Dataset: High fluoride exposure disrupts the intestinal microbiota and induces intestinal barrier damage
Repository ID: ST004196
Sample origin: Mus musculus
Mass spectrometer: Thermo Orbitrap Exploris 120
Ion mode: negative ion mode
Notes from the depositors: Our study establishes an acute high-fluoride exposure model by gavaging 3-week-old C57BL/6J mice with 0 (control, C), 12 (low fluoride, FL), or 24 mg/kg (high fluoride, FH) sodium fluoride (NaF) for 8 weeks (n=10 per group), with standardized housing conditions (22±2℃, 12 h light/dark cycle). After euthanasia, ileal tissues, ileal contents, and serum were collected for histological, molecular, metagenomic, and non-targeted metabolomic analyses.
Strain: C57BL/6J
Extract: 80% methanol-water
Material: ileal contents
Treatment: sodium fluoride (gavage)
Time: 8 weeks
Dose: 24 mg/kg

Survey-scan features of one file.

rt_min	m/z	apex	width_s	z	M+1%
7.39	275.9404	3.9e5	3	-	-
7.39	136.8944	3.9e5	3	-	-
7.39	330.8300	1.4e6	3	-	-
7.39	332.8258	1.2e6	3	-	-
7.39	104.9288	1.2e6	3	-	-
7.39	701.0192	7.6e5	2	1	39
7.39	607.1559	6.2e5	3	1	27
7.39	442.7793	6.2e5	3	1	17
7.39	558.7722	5.7e5	2	-	-
7.39	334.8221	5.6e5	3	-	-
7.39	556.7769	4.3e5	3	-	-
7.40	638.7152	2.1e6	2	1	18
7.40	91.0035	1.7e6	5	-	-
7.40	148.9387	1.6e6	3	-	-
7.40	296.8692	7.8e5	3	-	-
7.40	642.7086	7.0e5	2	1	21
7.40	196.9215	6.7e5	3	-	-
7.40	480.7564	6.1e5	2	-	-
7.40	516.7093	5.3e5	3	1	20
7.40	610.7203	4.6e5	2	-	-
7.40	478.7595	3.9e5	3	-	-
7.40	482.7525	3.9e5	2	-	-
7.40	496.7756	3.7e5	2	-	-
7.40	102.9334	3.0e6	3	-	-
7.40	366.7836	1.5e6	3	1	15
7.40	636.7192	1.3e6	2	1	17
7.40	440.7816	7.1e5	5	-	-
7.40	150.9341	6.9e5	3	-	-
7.40	298.8646	5.4e5	3	-	-
7.40	130.9395	5.1e5	4	-	-
7.40	312.8645	4.1e5	2	-	-
7.40	150.9161	4.0e5	3	-	-
7.41	218.8531	1.8e6	8	-	-
7.41	337.8616	1.2e6	2	-	-
7.41	90.9334	8.2e5	3	-	-
7.41	176.8589	6.3e5	7	-	-
7.41	485.7913	4.2e5	2	-	-
7.41	357.8488	4.0e5	4	-	-
7.41	370.7751	4.0e5	3	-	-
7.41	322.8861	2.0e6	2	-	-
7.41	362.8744	1.3e6	5	1	24
7.41	470.8166	9.3e5	2	-	-
7.41	472.8123	7.9e5	1	-	-
7.41	324.8817	7.9e5	2	-	-
7.41	626.2240	7.3e5	3	1	29
7.41	189.9312	6.4e5	2	-	-
7.41	514.7130	5.3e5	3	1	18
7.42	174.9558	2.1e6	2	-	-
7.42	384.1600	1.8e6	2	1	24
7.42	486.7886	1.4e6	2	1	26
7.42	351.8665	7.7e5	4	-	-
7.42	440.2228	5.9e5	2	1	27
7.42	323.8720	5.8e5	3	-	-
7.42	189.8506	5.0e5	6	-	-
7.42	833.5176	4.3e5	4	-	-
7.42	634.7189	3.9e5	2	-	-
7.42	174.8636	1.5e6	6	-	-
7.42	220.8487	6.5e5	6	-	-
7.42	320.8857	5.1e5	3	-	-
7.42	130.9363	4.0e5	4	-	-
7.42	246.8859	3.9e5	5	-	-
7.42	512.7137	3.9e5	2	-	-
7.43	129.9361	3.2e6	4	-	-
7.43	438.7836	1.3e6	4	1	20
7.43	174.9257	5.1e5	4	-	-
7.43	328.8295	3.8e5	3	-	-
7.43	571.2883	1.2e6	5	1	30
7.43	478.2929	1.1e6	6	1	26
7.43	484.7888	7.2e5	3	-	-
7.43	149.9942	5.7e5	19	-	-
7.43	409.2360	4.1e5	7	-	-
7.44	121.9994	1.4e6	28	-	-
7.44	349.8661	5.6e5	4	-	-
7.44	364.7830	5.2e5	6	-	-
7.44	85.9464	3.8e5	5	-	-
7.44	91.0035	2.7e6	3	-	-
7.46	624.2237	7.6e5	6	-	-
7.46	91.0035	2.6e6	1	-	-
7.46	464.7086	4.9e5	5	-	-
7.46	512.2682	4.4e5	6	-	-
7.46	403.7858	4.0e5	5	1	25
7.46	136.8914	1.1e6	6	-	-
7.46	436.7836	5.0e5	8	-	-
7.47	466.7939	9.6e5	8	-	-
7.47	748.0850	3.7e5	6	-	-
7.48	246.8635	1.8e6	6	-	-
7.48	161.9132	6.1e5	4	-	-
7.48	433.7053	5.4e5	4	-	-
7.48	317.6400	4.7e5	6	-	-
7.48	219.8324	4.6e5	4	-	-
7.48	416.7029	2.8e6	3	1	40
7.48	514.2838	2.2e6	6	1	28
7.48	314.7832	1.8e6	3	1	23
7.48	201.8587	1.2e6	3	-	-
7.48	244.8483	1.0e6	3	-	-
7.48	494.7888	9.5e5	8	-	-
7.48	462.7081	8.9e5	4	1	32
7.48	407.7803	7.5e5	7	1	22
7.48	198.8640	6.4e5	3	-	-
7.48	235.8196	5.6e5	3	-	-
